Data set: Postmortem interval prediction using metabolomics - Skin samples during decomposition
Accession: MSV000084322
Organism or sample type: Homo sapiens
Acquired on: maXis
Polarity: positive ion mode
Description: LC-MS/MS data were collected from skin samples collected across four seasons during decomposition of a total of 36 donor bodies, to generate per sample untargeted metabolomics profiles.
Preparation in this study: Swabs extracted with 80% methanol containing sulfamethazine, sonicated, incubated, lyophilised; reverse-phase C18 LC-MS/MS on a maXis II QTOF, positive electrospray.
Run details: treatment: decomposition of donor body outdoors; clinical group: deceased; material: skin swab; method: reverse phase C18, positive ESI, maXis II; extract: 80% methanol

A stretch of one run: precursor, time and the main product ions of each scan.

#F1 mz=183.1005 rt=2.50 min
183.0992,100; 168.0547,10; 108.0400,10; 155.1168,10; 147.1211,8; 154.0550,8; 123.0682,7; 105.0680,7; 97.9718,6; 116.9876,6;
147.0721,6; 141.0950,6; 125.0637,6; 138.1014,6; 159.9627,6; 180.9919,6; 109.0670,6; 124.0325,5; 149.0626,5; 137.1233,5;
165.0679,5; 109.0833,5; 143.0833,4; 177.0306,3; 125.1431,2; 139.0875,1

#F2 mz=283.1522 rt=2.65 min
283.1501,100; 265.1334,22; 281.1385,14; 249.1112,6; 95.0824,5; 251.0810,4; 265.2595,4; 209.0844,4; 266.1382,4; 226.9927,4;
247.2336,4; 263.0677,4; 197.0134,4; 205.0735,4; 105.0359,4; 210.0598,3; 151.0644,3; 231.1290,3; 267.1157,3; 93.0760,3;
99.0512,3; 215.0691,3; 123.0805,3; 266.2243,3; 155.1097,3; 229.0922,3; 196.0728,3; 231.0074,3; 114.1018,3; 185.1491,3;
204.0793,3; 116.0752,3; 147.1153,3; 247.0029,3; 98.9883,3; 111.0813,3

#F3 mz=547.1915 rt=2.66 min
337.1095,100; 338.1015,27; 233.0796,16; 339.1106,11; 311.1111,10; 273.0542,9; 545.2389,6; 388.1493,6; 261.1039,6; 231.0463,6;
173.0474,6; 305.1381,5; 311.1376,5; 279.1302,5; 309.1363,5; 371.1552,5; 372.1333,5; 251.0458,5; 280.1096,5; 323.1296,5;
229.0847,5; 387.0733,5; 365.1010,4; 365.1346,4; 467.1519,4; 303.0824,4; 338.0381,4; 169.0439,4; 340.0461,4; 373.1452,4;
230.0489,4; 281.1319,4; 249.0327,4; 244.0701,4; 355.1541,4; 338.9495,4

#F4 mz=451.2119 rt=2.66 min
265.1387,100; 449.2286,37; 233.0816,33; 267.1481,31; 261.0998,27; 207.0994,24; 239.1257,22; 449.1719,22; 225.1008,21; 209.1115,20;
266.1514,19; 211.0911,17; 277.1030,16; 265.0889,15; 279.1132,15; 235.0676,15; 318.1140,13; 273.0820,13; 169.0490,12; 263.0675,11;
268.1726,11; 448.1707,11; 413.2710,10; 203.0642,10; 232.0650,10; 221.0930,9; 252.1042,9; 99.0442,9; 144.1072,9; 175.0725,9;
193.0746,9; 247.0826,9; 208.0918,9; 241.1273,9; 278.9857,8; 245.0647,8

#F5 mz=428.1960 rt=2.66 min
267.1574,100; 225.1138,50; 251.1334,49; 233.0812,38; 426.1888,37; 229.0792,33; 248.0896,30; 145.1022,29; 164.0562,27; 283.2025,27;
167.1168,26; 241.1007,26; 261.0670,26; 215.0537,24; 169.0661,23; 335.6573,23; 390.1945,23; 225.0484,23; 357.1502,23; 426.2211,23;
191.0768,22; 221.1367,21; 229.0434,21; 363.1842,21; 251.0909,21; 287.0774,21; 187.0569,20; 231.0609,20; 263.1742,20; 115.0385,19;
239.1359,19; 301.0735,19; 131.1110,18; 241.0837,18; 297.0439,18; 181.1006,18

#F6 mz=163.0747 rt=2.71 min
163.0730,100; 105.0350,38; 131.0470,16; 144.1127,16; 102.9697,8; 117.0675,6; 126.0984,6; 83.0901,6; 102.0969,6; 145.1149,4

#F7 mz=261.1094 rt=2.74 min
261.1070,100; 127.1157,3; 109.1079,3; 243.1567,2; 229.0368,2; 227.1176,2; 185.1095,2; 215.0223,2; 207.1320,2; 183.0629,2;
110.1071,2; 106.0042,2; 224.1422,2; 199.0194,2; 225.1503,2; 242.1443,2; 159.0572,2; 214.1771,1; 258.9786,1; 251.0821,1;
127.0408,1; 209.1591,1; 172.0956,1; 161.0968,1

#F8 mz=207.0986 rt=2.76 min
76.0278,100; 123.0966,94; 147.0346,84; 93.0697,78; 109.0643,78; 189.0910,72; 197.0390,72; 91.0528,70; 181.0853,69; 147.1084,64;
190.0675,64; 153.0611,63; 165.1317,63; 177.0436,59; 180.9897,58; 139.0762,49; 189.1215,49; 107.0876,46; 76.0117,44; 105.0365,42;
105.0736,42; 191.1398,25; 179.8768,16; 196.9967,14

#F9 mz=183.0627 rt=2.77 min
183.0627,100; 165.0838,12; 165.0409,7; 159.9733,6; 177.9703,5; 121.1007,5; 80.0538,4; 112.0407,4; 139.0427,4; 150.0556,4;
112.9559,4; 123.0380,4; 105.0679,3; 131.9686,3; 135.1158,3; 147.0128,3; 155.0027,2; 106.0734,1

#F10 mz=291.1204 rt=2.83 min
291.1218,100; 257.1449,19; 237.1888,19; 215.0326,18; 255.1520,17; 289.1543,16; 254.1543,15; 289.1140,15; 211.1219,14; 236.1107,14;
216.0112,14; 181.0490,13; 85.0686,13; 219.1258,12; 253.1443,12; 273.1496,12; 177.1228,12; 289.0583,12; 105.0375,11; 233.0982,11;
272.1380,11; 273.1030,11; 173.1174,11; 237.1241,11; 250.2110,11; 269.1393,11; 239.0000,11; 97.0672,10; 223.0048,10; 246.1541,10;
155.1020,10; 243.0187,10; 97.1049,10; 272.1608,9; 289.1926,9; 213.1452,9

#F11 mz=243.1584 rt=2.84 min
143.1090,100; 243.1585,88; 125.0921,58; 143.0939,55; 183.0941,35; 207.1039,31; 107.0852,22; 207.1400,19; 225.0771,18; 97.0867,18;
128.0729,16; 171.1182,15; 95.0804,14; 109.0611,13; 151.0742,13; 139.0876,12; 208.1149,12; 113.0604,12; 141.0962,12; 225.1243,12;
99.0362,12; 209.1228,11; 239.0776,11; 137.0923,11; 108.0852,11; 167.0734,11; 168.1147,11; 109.1059,10; 144.1106,10; 227.1116,10;
160.1108,10; 148.1130,10; 189.1280,10; 215.0206,10; 184.0225,9; 207.0669,9

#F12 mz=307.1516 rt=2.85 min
307.1503,100; 305.1379,8; 149.0994,8; 143.1139,7; 95.0495,7; 105.0351,7; 212.1232,7; 273.1394,6; 213.1213,6; 305.1681,6;
135.0543,6; 167.0635,5; 263.9943,5; 127.1047,5; 175.1101,5; 203.1767,5; 233.1783,5; 288.1494,5; 223.0843,5; 259.0959,5;
291.1515,5; 265.1328,4; 97.0602,4; 225.0486,4; 248.1736,4; 199.1444,4; 213.0502,4; 286.1119,4; 290.1521,4; 265.0840,4;
274.0945,3; 291.1330,3; 249.0869,3; 271.1096,3; 220.1152,3; 247.1538,3

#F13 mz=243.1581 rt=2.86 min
143.1045,100; 125.0964,65; 207.1337,59; 243.1555,41; 225.1443,39; 183.1043,38; 107.0837,27; 208.1414,26; 99.0387,23; 128.0841,22;
123.0417,21; 127.1071,18; 123.0846,16; 183.0613,16; 97.1044,15; 109.0670,15; 161.0976,15; 168.0804,15; 143.0709,14; 165.0921,14;
211.1171,14; 93.0717,13; 191.1116,13; 225.1156,13; 133.1021,13; 226.1376,13; 197.0945,12; 113.0985,12; 199.0719,12; 119.0844,11;
227.1340,11; 171.0916,10; 215.0117,10; 193.0505,10; 225.0601,10; 107.0497,10

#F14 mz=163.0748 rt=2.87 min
163.0717,100; 105.0355,81; 98.0988,13; 107.0548,13; 126.1028,12; 106.0212,9; 147.0256,9

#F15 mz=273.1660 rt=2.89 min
273.1655,100; 256.1191,7; 211.1284,7; 158.1028,7; 163.0776,6; 104.0645,6; 241.1302,6; 237.1524,5; 240.1573,5; 179.1162,5;
169.0820,4; 178.9977,4; 255.1204,4; 229.0175,4; 253.0430,4; 99.0157,4; 263.1126,4; 197.1027,3; 239.1384,3; 256.0989,3;
209.1048,3; 186.1327,1; 162.0973,1

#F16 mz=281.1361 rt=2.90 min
281.1382,100; 265.1378,19; 227.1206,18; 279.1152,17; 176.0669,15; 181.0471,14; 245.1372,14; 101.0598,13; 221.1045,12; 149.0233,12;
151.1104,12; 219.1009,12; 237.0191,11; 134.1055,11; 105.0633,10; 179.1905,10; 237.0859,10; 133.0677,10; 238.1050,10; 225.0659,10;
181.0898,10; 259.1011,9; 263.0852,9; 148.0644,9; 165.0903,9; 263.2346,9; 218.9881,9; 183.1162,8; 265.2396,8; 219.0702,8;
273.1088,8; 196.9997,8; 207.1375,8; 229.1276,8; 123.0293,8; 263.1651,8

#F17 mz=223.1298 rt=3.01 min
223.1290,100; 207.1390,9; 204.1064,5; 137.0565,4; 85.0673,4; 207.1061,4; 165.0852,3; 109.0650,3; 189.0950,3; 206.9816,3;
133.1057,3; 159.9656,3; 179.0735,3; 177.1240,3; 195.1281,2; 220.1210,2; 161.1239,2; 185.0557,2; 179.0352,2; 160.0739,2;
209.0452,2; 207.2024,1; 219.0902,1; 105.0230,1; 121.1051,1; 208.1765,1

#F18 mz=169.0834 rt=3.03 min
169.0812,100; 139.1175,11; 109.1026,11; 151.0933,10; 150.0886,8; 109.0549,8; 139.0236,8; 111.0407,6; 150.0690,5

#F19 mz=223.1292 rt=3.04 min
223.1280,100; 207.1383,15; 183.1305,7; 179.0943,7; 197.0665,7; 107.0440,6; 187.1148,6; 113.0660,6; 135.1189,6; 99.0240,6;
175.0622,6; 207.1001,6; 205.1196,5; 165.0938,5; 165.1264,5; 135.0739,5; 213.0787,5; 119.0520,4; 139.0724,4; 206.0837,4;
183.0514,4; 105.0354,4; 95.0426,3; 179.1203,3; 187.0727,3; 165.0686,3; 205.0633,3; 137.1007,2; 147.1431,1

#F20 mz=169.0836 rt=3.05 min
107.0871,100; 93.0291,63; 161.9826,55; 99.0478,52; 153.0747,49; 150.0586,45; 109.0978,41; 142.0582,37; 109.0503,36; 144.0442,32;
151.1113,29; 151.0761,25

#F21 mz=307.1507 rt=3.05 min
307.1499,100; 291.1606,4; 305.1447,3; 305.1148,3; 163.0780,3; 290.1445,2; 165.0408,2; 165.0935,2; 248.1108,2; 179.0371,2;
97.0520,2; 191.0555,2; 121.0841,1; 272.1712,1; 305.1947,1; 209.1363,1; 215.0561,1; 161.0133,1; 214.0878,1; 263.0853,1;
141.0688,1; 205.0851,1; 192.9514,1; 219.0873,1; 271.1535,1; 287.1295,1; 266.1258,1; 251.1919,1; 246.0547,1; 270.0583,1;
204.0734,1; 247.0904,1; 137.0856,1; 210.0757,1; 233.1164,1; 273.1816,1

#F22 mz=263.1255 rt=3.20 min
263.1263,100; 245.1365,22; 261.1088,18; 227.1411,10; 183.1384,10; 261.0680,9; 123.0419,8; 155.0930,8; 184.1361,7; 205.0835,7;
245.0811,7; 239.0305,7; 219.0033,7; 217.0820,6; 109.0658,6; 244.1660,6; 246.1491,6; 245.1095,6; 149.1227,6; 258.0507,6;
154.1326,5; 244.1504,5; 123.0756,5; 156.0992,5; 219.8416,5; 239.1172,5; 225.1497,4; 242.9840,4; 227.1640,4; 261.2811,4;
227.1835,4; 223.0910,4; 241.0770,4; 218.1339,4; 201.1243,3; 193.0531,3

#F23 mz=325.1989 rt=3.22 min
325.1974,100; 323.1833,12; 323.1472,7; 99.0467,3; 281.1734,3; 291.1638,3; 306.0601,3; 159.1120,3; 169.0986,2; 183.0655,2;
308.1517,2; 308.1889,2; 169.0356,2; 209.1874,2; 269.0596,2; 181.0829,2; 271.1424,2; 259.1007,2; 207.1162,2; 299.0947,2;
268.0373,2; 273.1544,2; 149.0977,2; 300.1140,2; 274.1688,2; 193.1146,2; 203.1490,2; 309.2091,2; 198.1347,2; 143.1013,2;
197.1031,2; 212.2051,2; 276.1105,2; 310.1345,2; 309.0900,2; 323.0740,2

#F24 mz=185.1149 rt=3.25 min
185.1120,100; 99.0814,33; 167.1343,15; 93.0729,14; 144.0731,13; 163.0938,11; 163.0124,10; 97.0673,10; 145.0137,10; 121.0631,7

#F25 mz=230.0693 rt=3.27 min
215.0227,100; 105.0332,92; 150.0649,75; 230.0695,55; 212.0984,32; 160.9885,30; 197.0109,28; 149.0566,26; 179.0001,22; 106.0365,16;
163.0289,13; 211.0989,9; 149.0235,8; 152.0707,8; 207.0503,7; 163.0038,7; 216.0124,7; 131.0867,7; 212.0533,7; 180.9990,6;
123.0432,6; 137.0029,6; 145.0189,6; 225.0444,6; 107.0314,5; 119.0016,5; 198.0065,5; 199.0171,5; 169.0784,5; 205.0209,5;
211.1348,5; 83.0383,5; 182.0370,5; 214.9306,5; 220.0265,5; 179.9893,5

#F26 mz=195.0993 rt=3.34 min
195.0976,100; 177.1082,7; 133.0764,7; 136.0751,7; 120.0862,6; 105.0701,6; 89.0379,6; 179.1080,5; 159.1208,5; 153.1303,4;
171.9778,4; 131.0831,4; 149.0965,4; 181.0272,3

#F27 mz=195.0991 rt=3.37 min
195.0961,100; 176.1562,12; 94.0647,11; 93.0648,10; 149.1017,9; 149.1373,7; 177.1261,7; 151.0872,6; 135.1201,6; 93.0410,6

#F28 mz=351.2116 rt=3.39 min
351.2097,100; 349.2025,20; 349.1633,19; 235.0884,19; 293.1393,13; 236.0972,11; 277.1067,9; 149.0657,8; 206.0649,6; 293.1822,6;
183.1096,6; 333.1947,5; 94.9823,4; 212.9835,4; 335.1644,4; 245.1535,4; 123.0037,4; 236.0610,4; 294.0647,4; 226.0788,4;
313.1840,4; 316.1664,4; 223.0922,3; 195.0872,3; 153.0978,3; 163.0695,3; 266.0799,3; 313.1509,3; 213.0463,3; 267.0843,3;
99.0375,3; 347.1220,3; 315.2002,3; 150.0727,3; 332.2219,3; 123.0790,3

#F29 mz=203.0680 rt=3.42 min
93.0724,100; 186.1761,84; 127.0759,67; 95.0827,66; 105.0343,66; 173.0602,66; 138.1377,64; 191.0515,53; 150.1045,52; 185.1079,32

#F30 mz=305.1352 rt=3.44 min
305.1313,100; 303.1191,31; 145.0870,13; 245.1419,10; 303.1573,9; 223.1350,9; 105.0233,8; 191.1007,8; 183.0956,8; 201.1505,8;
137.0570,8; 109.0634,7; 243.0136,7; 274.0504,7; 133.1044,6; 265.1487,6; 290.2111,6; 264.8988,6; 249.1835,6; 166.0613,6;
289.1277,6; 160.9916,5; 287.1848,5; 187.1130,5; 296.0255,5; 225.1550,5; 260.1531,5; 232.1373,5; 303.1880,5; 197.0994,5;
266.1417,4; 269.1646,4; 181.1247,4; 121.0031,4; 263.0977,4; 288.0744,4

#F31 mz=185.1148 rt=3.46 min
185.1126,100; 141.9536,7; 163.1187,7; 121.1058,6; 153.0310,6; 166.0886,6; 123.1219,6; 145.0909,5; 167.1061,5; 183.0564,4;
139.1084,3; 150.1266,3; 107.0566,3; 127.0889,3; 85.0102,2

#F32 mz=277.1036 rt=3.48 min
277.1003,100; 259.1377,17; 201.0864,14; 241.0865,13; 217.0854,12; 111.1158,12; 243.1776,11; 237.0837,11; 95.0866,11; 219.1374,10;
173.0441,10; 241.1400,10; 231.1722,10; 178.0991,9; 243.1570,9; 275.2048,9; 230.0730,9; 267.0409,9; 231.0846,9; 234.0687,8;
158.0955,8; 135.0480,8; 261.1780,7; 211.0801,7; 261.1495,7; 149.1411,6; 159.1015,6; 127.1139,6; 123.0714,6; 213.1098,5;
240.7441,5; 218.0391,5

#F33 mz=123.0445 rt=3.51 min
123.0450,100; 105.0313,10

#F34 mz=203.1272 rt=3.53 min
203.1243,100; 187.1338,41; 97.0457,23; 169.1245,22; 98.0582,20; 139.1142,20; 121.1113,17; 99.0801,16; 185.1245,16; 167.1073,15;
111.1143,13; 121.0899,11; 179.0021,8

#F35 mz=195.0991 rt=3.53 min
177.1243,100; 108.0928,73; 119.0915,73; 107.0854,65; 159.0582,65; 113.0687,62; 119.0661,58; 159.0976,58; 153.1241,42; 113.1021,38;
137.0831,28; 134.1088,14

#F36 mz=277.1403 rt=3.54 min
277.1427,100; 259.1554,13; 235.0837,12; 235.1266,12; 197.0590,11; 258.1400,10; 131.0671,10; 215.1798,10; 112.9845,10; 123.1165,10;
203.1143,9; 235.0381,9; 244.1143,8; 163.0782,8; 275.1743,8; 193.1248,8; 111.1184,8; 203.0922,8; 121.0270,7; 171.1013,7;
151.0724,7; 245.2061,7; 165.0011,7; 191.1358,7; 239.1586,7; 221.0980,7; 241.1826,6; 220.0264,6; 249.0779,6; 272.1316,6;
137.0546,6; 233.1520,6; 257.1009,6; 243.1815,6; 241.0868,6; 255.0423,6

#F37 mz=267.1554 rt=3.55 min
267.1559,100; 169.0472,12; 170.0562,9; 251.1249,5; 249.1429,5; 165.0885,5; 169.0256,5; 249.1233,4; 183.1075,4; 107.0869,4;
95.0852,4; 251.1601,4; 139.0968,4; 249.1804,3; 151.0715,3; 170.0168,3; 125.1049,3; 153.0451,3; 167.0978,3; 181.0732,3;
167.0545,3; 225.0653,3; 147.0223,3; 231.0869,3; 232.1674,3; 149.0568,3; 205.1156,3; 123.0427,2; 189.1761,2; 204.0704,2;
171.0587,2; 199.0602,2; 207.1052,2; 247.1162,2; 237.9795,2; 146.0555,2

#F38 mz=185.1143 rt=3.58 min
185.1144,100; 85.0308,28; 83.0901,11; 166.0929,11; 121.0948,10; 169.1132,9; 167.1041,8; 119.0816,8; 161.0797,7; 166.1300,7;
139.0974,6; 128.0809,5; 163.1407,3; 182.1606,2

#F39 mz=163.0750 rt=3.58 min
163.0723,100; 105.0334,28; 107.0721,16; 121.0642,5; 89.0636,4; 106.0378,3

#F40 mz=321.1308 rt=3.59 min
321.1290,100; 319.1557,13; 123.0345,9; 319.1259,7; 111.0791,6; 99.0505,5; 184.0902,5; 319.2188,5; 305.1931,5; 319.1819,5;
243.0941,5; 175.0816,4; 199.1691,4; 181.1173,4; 300.1633,4; 165.1263,4; 123.0100,4; 153.0784,4; 164.0784,4; 197.1183,4;
259.1565,4; 261.1204,3; 201.1216,3; 163.1111,3; 301.1111,3; 193.1267,3; 293.1210,3; 304.1613,3; 191.1034,3; 303.1852,3;
294.1758,3; 193.0705,2; 221.0840,2; 249.1441,2; 203.1241,2; 319.2495,2
